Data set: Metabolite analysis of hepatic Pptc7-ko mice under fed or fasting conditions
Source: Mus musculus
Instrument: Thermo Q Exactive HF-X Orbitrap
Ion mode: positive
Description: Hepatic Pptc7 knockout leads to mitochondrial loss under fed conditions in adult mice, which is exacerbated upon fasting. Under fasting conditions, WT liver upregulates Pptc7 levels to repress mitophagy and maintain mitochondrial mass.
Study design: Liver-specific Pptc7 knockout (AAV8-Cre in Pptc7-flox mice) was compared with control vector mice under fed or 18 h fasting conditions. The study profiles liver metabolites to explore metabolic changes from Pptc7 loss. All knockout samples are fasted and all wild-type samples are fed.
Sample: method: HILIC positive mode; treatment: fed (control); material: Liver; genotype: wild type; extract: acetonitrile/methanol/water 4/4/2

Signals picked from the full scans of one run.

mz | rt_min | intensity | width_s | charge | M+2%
118.0865 | 0.03 | 8.1e5 | 28 | - | -
132.1020 | 0.03 | 3.3e5 | 28 | - | -
130.0864 | 0.03 | 2.5e5 | 28 | - | -
139.9147 | 0.04 | 1.5e6 | 28 | - | -
125.0711 | 0.05 | 5.6e5 | 27 | - | -
123.9409 | 0.06 | 1.9e6 | 28 | - | -
136.9402 | 0.06 | 6.0e5 | 28 | - | -
124.0871 | 0.11 | 3.0e6 | 30 | - | -
136.0483 | 0.12 | 4.2e5 | 27 | - | -
702.4131 | 0.15 | 5.8e5 | 28 | 1 | -
123.0555 | 0.19 | 9.6e5 | 27 | - | -
104.1074 | 0.20 | 1.1e6 | 33 | - | -
141.9128 | 0.20 | 2.5e5 | 28 | - | -
148.9934 | 0.30 | 2.2e6 | 25 | - | -
120.9665 | 0.30 | 7.2e5 | 23 | - | -
143.0815 | 0.30 | 3.1e5 | 27 | - | -
146.0188 | 0.31 | 1.4e6 | 29 | - | -
128.1071 | 0.31 | 5.1e5 | 28 | - | -
164.9673 | 0.31 | 2.8e5 | 27 | - | -
142.1227 | 0.32 | 4.7e5 | 28 | - | -
686.4390 | 0.37 | 1.8e6 | 28 | 1 | -
701.4094 | 0.37 | 1.1e6 | 28 | - | -
722.5083 | 0.37 | 5.1e5 | 28 | - | -
233.9709 | 0.37 | 3.3e5 | 25 | - | -
492.3238 | 0.42 | 1.2e6 | 2 | - | -
694.4957 | 0.42 | 8.7e5 | 26 | 1 | -
226.1802 | 0.42 | 3.4e5 | 3 | - | -
244.1908 | 0.42 | 2.9e5 | 3 | - | -
504.3230 | 0.44 | 1.2e6 | 3 | - | -
450.2885 | 0.44 | 7.8e5 | 3 | - | -
432.2381 | 0.44 | 6.4e5 | 27 | - | -
872.7694 | 0.45 | 1.5e6 | 4 | 1 | -
920.7696 | 0.45 | 1.1e6 | 3 | 1 | -
721.5068 | 0.45 | 1.1e6 | 27 | - | -
870.7541 | 0.45 | 7.8e5 | 3 | - | -
894.7544 | 0.45 | 5.8e5 | 3 | - | -
918.7543 | 0.45 | 3.5e5 | 3 | - | -
736.5431 | 0.45 | 3.4e5 | 2 | - | -
144.9822 | 0.46 | 2.7e6 | 30 | - | -
658.5404 | 0.46 | 2.0e6 | 2 | 1 | -
